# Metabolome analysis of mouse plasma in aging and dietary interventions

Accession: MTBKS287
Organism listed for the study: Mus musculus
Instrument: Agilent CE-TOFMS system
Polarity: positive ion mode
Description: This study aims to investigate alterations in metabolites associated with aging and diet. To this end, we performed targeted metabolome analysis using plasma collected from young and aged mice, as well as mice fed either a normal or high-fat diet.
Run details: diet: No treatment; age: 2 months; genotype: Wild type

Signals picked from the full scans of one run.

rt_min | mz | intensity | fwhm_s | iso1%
39.15 | 66.992 | 3.1e3 | 5 | -
39.18 | 182.038 | 2.5e3 | 8 | -
39.19 | 182.033 | 3.0e3 | 13 | -
39.20 | 311.254 | 4.2e3 | 11 | -
39.20 | 297.239 | 2.4e3 | 3 | 31
39.23 | 129.029 | 1.2e4 | 8 | -
39.23 | 66.676 | 4.1e3 | 6 | -
39.24 | 67.011 | 3.1e3 | 5 | -
39.24 | 183.215 | 2.3e3 | 5 | -
39.25 | 116.986 | 4.5e3 | 3 | -
39.25 | 68.022 | 4.0e3 | 17 | -
39.25 | 163.001 | 3.4e3 | 23 | -
39.28 | 66.181 | 1.3e4 | 9 | -
39.28 | 66.253 | 7.7e3 | 7 | -
39.29 | 385.290 | 2.5e3 | 23 | -
39.30 | 355.287 | 5.2e3 | 5 | -
39.30 | 68.017 | 4.3e3 | 11 | -
39.30 | 67.030 | 3.4e3 | 8 | -
39.30 | 64.980 | 2.6e3 | 15 | -
39.30 | 64.914 | 2.3e3 | 7 | -
39.31 | 65.996 | 8.7e3 | 4 | -
39.31 | 116.996 | 4.8e3 | 27 | -
39.31 | 487.365 | 3.0e3 | 5 | -
39.31 | 87.081 | 2.6e3 | 20 | -
39.32 | 107.069 | 3.8e3 | 6 | -
39.32 | 64.016 | 2.8e3 | 8 | -
39.33 | 66.865 | 3.5e3 | 7 | -
39.33 | 429.319 | 2.2e3 | 48 | 31
39.34 | 311.254 | 4.6e3 | 18 | -
39.35 | 66.889 | 3.4e3 | 4 | -
39.38 | 197.229 | 2.3e3 | 113 | -
39.39 | 311.260 | 4.2e3 | 6 | -
39.40 | 101.009 | 2.8e3 | 22 | -
39.43 | 182.032 | 3.1e3 | 5 | -
39.47 | 66.705 | 4.1e3 | 3 | -
39.49 | 182.038 | 2.7e3 | 11 | -
39.49 | 251.074 | 2.7e3 | 15 | -
39.50 | 64.985 | 2.6e3 | 5 | -
39.51 | 83.149 | 2.5e3 | 53 | -
39.52 | 66.973 | 3.1e3 | 5 | -
39.52 | 101.012 | 2.7e3 | 9 | -
39.52 | 51.106 | 2.2e3 | 117 | -
39.53 | 267.234 | 2.2e3 | 28 | -
39.54 | 66.024 | 8.6e3 | 18 | -
39.54 | 66.352 | 6.1e3 | 5 | -
39.55 | 69.059 | 6.6e3 | 4 | -
39.55 | 67.025 | 3.3e3 | 9 | -
39.58 | 97.171 | 4.2e3 | 56 | -
39.58 | 66.846 | 3.6e3 | 9 | -
39.59 | 107.069 | 3.4e3 | 5 | -
39.59 | 385.297 | 2.3e3 | 10 | -
39.60 | 66.879 | 3.2e3 | 7 | -
39.61 | 66.559 | 4.8e3 | 5 | -
39.61 | 193.036 | 4.4e3 | 16 | -
39.61 | 66.785 | 3.8e3 | 5 | -
39.61 | 263.003 | 3.6e3 | 19 | -
39.62 | 215.019 | 8.3e3 | 18 | -
39.62 | 66.474 | 5.2e3 | 5 | -
39.64 | 165.015 | 2.4e3 | 7 | -
39.65 | 175.024 | 4.7e3 | 16 | -
39.65 | 443.334 | 4.5e3 | 164 | -
39.65 | 67.295 | 2.6e3 | 9 | -
39.67 | 311.260 | 4.3e3 | 9 | -
39.67 | 67.257 | 2.7e3 | 5 | -
39.68 | 68.016 | 3.9e3 | 17 | -
39.69 | 67.314 | 2.6e3 | 9 | -
39.69 | 67.455 | 2.3e3 | 5 | -
39.70 | 66.954 | 3.3e3 | 3 | -
39.71 | 67.025 | 3.3e3 | 7 | -
39.73 | 165.009 | 2.3e3 | 4 | -
39.74 | 68.021 | 4.0e3 | 25 | -
39.74 | 107.072 | 3.7e3 | 26 | -
39.74 | 66.860 | 3.4e3 | 5 | -
39.74 | 251.079 | 2.5e3 | 13 | -
39.75 | 182.033 | 2.7e3 | 13 | -
39.77 | 175.029 | 3.5e3 | 5 | -
39.77 | 193.041 | 2.8e3 | 5 | -
39.77 | 64.017 | 2.5e3 | 22 | -
39.78 | 66.160 | 1.3e4 | 9 | -
39.78 | 67.333 | 2.4e3 | 5 | -
39.80 | 311.254 | 4.5e3 | 11 | -
39.84 | 87.082 | 2.7e3 | 60 | -
39.84 | 385.291 | 2.4e3 | 19 | -
39.87 | 137.032 | 2.7e3 | 93 | -
39.87 | 67.427 | 2.3e3 | 10 | -
39.88 | 487.358 | 2.9e3 | 28 | -
39.88 | 182.038 | 2.6e3 | 15 | -
39.89 | 66.620 | 4.5e3 | 8 | -
39.89 | 297.245 | 2.7e3 | 13 | -
39.89 | 183.215 | 2.6e3 | 5 | -
39.90 | 67.030 | 3.2e3 | 5 | -
39.90 | 267.228 | 2.2e3 | 7 | -
39.91 | 66.465 | 5.2e3 | 7 | -
39.91 | 107.072 | 3.5e3 | 9 | -
39.91 | 67.337 | 2.5e3 | 6 | -
39.94 | 355.281 | 6.0e3 | 65 | -
39.95 | 183.210 | 2.4e3 | 9 | -
39.97 | 163.001 | 3.4e3 | 17 | -
39.98 | 116.986 | 4.6e3 | 14 | -
40.00 | 66.024 | 8.6e3 | 8 | -
40.00 | 66.997 | 3.1e3 | 6 | -
40.01 | 65.789 | 1.3e4 | 7 | -
40.02 | 68.080 | 2.5e3 | 5 | -
40.03 | 66.160 | 1.2e4 | 4 | -
40.04 | 68.997 | 5.8e3 | 109 | -
40.04 | 67.162 | 3.3e3 | 4 | -
40.04 | 97.203 | 2.3e3 | 4 | -
40.05 | 182.033 | 2.7e3 | 6 | -
40.09 | 66.521 | 5.1e3 | 6 | -
40.09 | 165.008 | 2.8e3 | 32 | -
40.09 | 385.298 | 2.3e3 | 7 | -
40.10 | 65.916 | 9.4e3 | 7 | -
40.10 | 83.149 | 2.3e3 | 21 | -
40.11 | 125.043 | 2.5e3 | 5 | -
40.12 | 297.238 | 2.9e3 | 15 | -
40.12 | 117.009 | 2.8e3 | 5 | -
40.13 | 66.258 | 7.5e3 | 7 | -
40.13 | 429.319 | 2.4e3 | 89 | -
40.14 | 68.017 | 4.1e3 | 7 | -
40.14 | 162.996 | 3.6e3 | 16 | -
40.15 | 116.996 | 4.9e3 | 4 | -
40.17 | 66.024 | 8.2e3 | 7 | -
40.17 | 182.038 | 2.6e3 | 7 | -
40.18 | 107.072 | 3.7e3 | 35 | -
40.18 | 385.291 | 2.8e3 | 3 | -
40.19 | 251.080 | 2.4e3 | 7 | -
40.20 | 182.033 | 2.7e3 | 3 | -
40.21 | 66.606 | 4.5e3 | 7 | -
40.22 | 66.785 | 3.7e3 | 7 | -
40.22 | 97.170 | 3.4e3 | 6 | -
40.22 | 183.211 | 2.3e3 | 25 | -
40.24 | 65.883 | 1.0e4 | 7 | -
40.24 | 66.832 | 3.6e3 | 5 | -
40.24 | 107.069 | 3.5e3 | 5 | -
40.24 | 66.936 | 3.3e3 | 5 | -
40.24 | 297.245 | 2.9e3 | 35 | -
40.25 | 55.037 | 1.0e4 | 9 | -
40.27 | 66.160 | 1.3e4 | 13 | -
40.27 | 97.173 | 3.7e3 | 5 | -
40.28 | 101.009 | 2.9e3 | 32 | -
40.28 | 84.962 | 2.9e3 | 166 | -
40.28 | 182.038 | 2.8e3 | 4 | -
40.29 | 66.493 | 5.2e3 | 7 | -
40.30 | 65.869 | 1.1e4 | 7 | -
40.30 | 68.018 | 4.0e3 | 15 | -
40.30 | 68.072 | 2.5e3 | 6 | -
40.31 | 67.432 | 2.2e3 | 7 | -
40.33 | 251.073 | 2.7e3 | 7 | -
40.35 | 66.028 | 8.6e3 | 8 | -
40.35 | 66.681 | 4.1e3 | 5 | -
40.35 | 117.010 | 2.8e3 | 5 | -
40.37 | 66.559 | 4.8e3 | 7 | -
40.37 | 66.822 | 3.6e3 | 3 | -
40.38 | 97.171 | 3.6e3 | 83 | -
40.39 | 66.361 | 6.3e3 | 5 | -
40.39 | 203.078 | 3.0e3 | 223 | -
40.40 | 251.074 | 2.3e3 | 8 | -
40.41 | 66.540 | 5.1e3 | 5 | -
40.42 | 66.408 | 5.7e3 | 7 | -
40.42 | 64.979 | 2.7e3 | 5 | -
40.44 | 116.986 | 4.2e3 | 6 | -
40.44 | 182.032 | 3.1e3 | 31 | -
40.44 | 68.076 | 2.7e3 | 3 | -
40.44 | 64.951 | 2.2e3 | 5 | -
40.45 | 117.010 | 2.7e3 | 6 | -
40.45 | 83.149 | 2.3e3 | 11 | -
40.47 | 66.437 | 5.4e3 | 5 | -
40.50 | 64.018 | 2.5e3 | 39 | -
40.53 | 487.365 | 2.7e3 | 6 | -
40.54 | 66.610 | 4.6e3 | 7 | -
40.55 | 116.996 | 4.9e3 | 13 | -
40.55 | 165.009 | 3.0e3 | 12 | -
40.57 | 66.028 | 8.7e3 | 7 | -
40.57 | 311.260 | 4.3e3 | 13 | -
40.57 | 413.330 | 3.2e3 | 6 | -
40.58 | 66.160 | 1.2e4 | 5 | -
40.59 | 67.002 | 3.0e3 | 7 | -
40.60 | 66.926 | 3.3e3 | 5 | -
40.61 | 69.056 | 7.7e3 | 80 | -
40.63 | 65.996 | 8.6e3 | 5 | -
40.63 | 66.709 | 3.9e3 | 10 | -
40.63 | 487.365 | 2.8e3 | 7 | -
40.64 | 67.025 | 3.3e3 | 12 | -
40.67 | 183.215 | 2.5e3 | 13 | -
40.68 | 68.022 | 4.1e3 | 21 | -
40.68 | 68.067 | 2.5e3 | 5 | -
40.69 | 66.352 | 6.2e3 | 6 | -
40.69 | 487.358 | 3.0e3 | 34 | -
40.69 | 125.039 | 2.5e3 | 9 | -
40.69 | 195.027 | 2.4e3 | 13 | -
40.69 | 83.149 | 2.4e3 | 7 | -
40.70 | 251.073 | 2.4e3 | 14 | -
40.72 | 129.029 | 1.2e4 | 6 | -
40.73 | 129.033 | 1.2e4 | 11 | -
40.75 | 165.015 | 2.9e3 | 6 | -
40.77 | 93.019 | 7.1e3 | 179 | -
40.77 | 151.094 | 4.9e3 | 137 | -
40.77 | 87.082 | 2.7e3 | 25 | -
40.78 | 66.160 | 1.3e4 | 6 | -
40.78 | 65.874 | 1.0e4 | 6 | -
